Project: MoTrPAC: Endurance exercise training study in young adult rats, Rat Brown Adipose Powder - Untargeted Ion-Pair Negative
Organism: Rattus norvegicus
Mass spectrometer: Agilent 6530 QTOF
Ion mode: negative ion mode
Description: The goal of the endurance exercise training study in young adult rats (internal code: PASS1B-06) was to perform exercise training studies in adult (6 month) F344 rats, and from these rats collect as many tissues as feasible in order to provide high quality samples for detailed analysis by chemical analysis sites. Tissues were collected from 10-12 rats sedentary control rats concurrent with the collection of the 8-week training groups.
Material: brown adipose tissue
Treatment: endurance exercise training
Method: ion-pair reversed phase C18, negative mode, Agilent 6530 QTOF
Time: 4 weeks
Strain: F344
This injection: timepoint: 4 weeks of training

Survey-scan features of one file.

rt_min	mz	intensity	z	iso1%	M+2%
0.29	310.204	1.6e4	1	19	-
0.98	116.929	1.4e4	-	-	-
1.04	649.032	7.7e4	-	-	-
1.04	829.018	5.9e4	-	-	-
1.04	585.000	3.6e4	-	-	-
1.04	502.994	2.9e4	-	-	-
1.04	813.043	2.6e4	-	-	-
1.06	598.971	2.1e5	-	-	-
1.06	418.986	1.9e5	-	-	-
1.06	846.987	2.4e4	-	-	-
1.08	665.010	1.4e5	1	17	-
1.08	762.991	1.2e5	1	23	32
1.08	942.978	6.0e4	-	-	-
1.08	584.007	2.5e4	-	-	-
1.08	658.990	1.9e4	-	-	-
1.09	141.022	3.9e5	1	6	1
1.09	680.981	1.8e5	1	18	25
1.09	778.965	1.6e5	-	-	-
1.09	958.947	8.7e4	1	26	-
1.09	156.996	8.1e4	1	6	8
1.09	59.017	7.5e4	-	-	-
1.09	810.914	6.4e4	-	-	-
1.09	796.934	5.6e4	1	18	18
1.09	780.960	5.6e4	-	-	-
1.09	600.974	5.5e4	1	16	-
1.09	1138.939	4.2e4	1	37	-
1.09	1154.905	3.7e4	1	41	63
1.09	862.967	3.5e4	1	20	-
1.09	420.990	3.3e4	1	12	-
1.09	1170.884	2.8e4	1	39	69
1.09	795.940	2.7e4	-	-	-
1.09	1088.876	2.4e4	-	-	-
1.09	944.973	2.2e4	1	29	18
1.09	730.904	2.0e4	-	-	-
1.09	1006.872	1.9e4	-	-	-
1.09	631.927	1.1e4	-	-	-
1.11	614.946	1.8e5	1	16	32
1.11	712.926	1.1e5	1	18	40
1.11	860.961	1.0e5	-	-	-
1.11	892.911	7.8e4	1	23	52
1.11	974.917	7.7e4	-	-	-
1.11	810.906	7.0e4	-	-	-
1.11	1056.921	6.3e4	1	35	-
1.11	239.001	5.3e4	-	-	-
1.11	1040.946	5.0e4	1	31	-
1.11	1072.897	4.7e4	1	36	56
1.11	990.892	4.6e4	1	32	64
1.11	976.916	4.1e4	1	25	23
1.11	728.900	3.9e4	-	-	-
1.11	1138.927	3.9e4	1	40	-
1.11	908.886	3.6e4	-	-	-
1.11	599.975	3.6e4	-	-	-
1.11	697.954	3.4e4	-	-	-
1.11	877.939	2.6e4	-	-	-
1.11	697.075	2.0e4	1	17	-
1.11	795.055	1.8e4	1	30	45
1.11	877.061	1.7e4	1	25	36
1.11	338.980	1.6e4	-	-	-
1.11	548.915	1.6e4	-	-	-
1.11	959.059	1.3e4	1	33	36
1.11	533.944	1.3e4	-	-	-
1.13	779.080	2.1e4	-	-	-
1.14	321.126	5.4e4	-	-	-
1.14	599.089	2.2e4	1	23	-
1.14	681.094	2.0e4	-	-	-
1.14	748.009	1.8e4	-	-	-
1.14	517.085	1.7e4	-	-	-
1.14	763.099	1.6e4	-	-	-
1.14	337.101	1.6e4	-	-	-
1.21	220.119	9.1e4	-	-	-
1.21	146.082	4.2e4	-	-	-
1.21	239.078	3.4e4	1	11	-
1.23	145.062	1.2e5	1	7	-
1.23	316.117	8.1e4	1	12	-
1.23	179.056	7.9e4	1	7	-
1.23	214.049	5.4e4	1	6	-
1.23	542.215	3.6e4	-	-	-
1.23	242.080	3.5e4	1	9	-
1.23	285.112	3.4e4	-	-	-
1.23	402.165	3.0e4	-	-	-
1.23	104.036	2.5e4	-	-	-
1.23	477.222	2.5e4	-	-	-
1.23	131.047	1.8e4	-	-	-
1.23	500.169	1.6e4	-	-	-
1.23	471.151	1.5e4	-	-	-
1.23	325.125	1.4e4	1	15	-
1.23	361.138	1.3e4	-	-	-
1.23	573.221	1.2e4	-	-	-
1.24	381.111	2.4e5	1	14	7
1.24	410.128	9.8e4	1	15	11
1.24	660.157	3.9e4	1	22	-
1.24	667.230	3.1e4	-	-	-
1.24	917.260	2.7e4	-	-	-
1.24	1042.274	2.1e4	-	-	-
1.24	1167.289	1.5e4	1	42	-
1.26	631.139	1.0e5	-	-	-
1.26	756.154	8.8e4	-	-	-
1.26	881.168	7.4e4	-	-	-
1.26	1131.197	6.4e4	1	38	-
1.26	1006.183	6.2e4	1	34	36
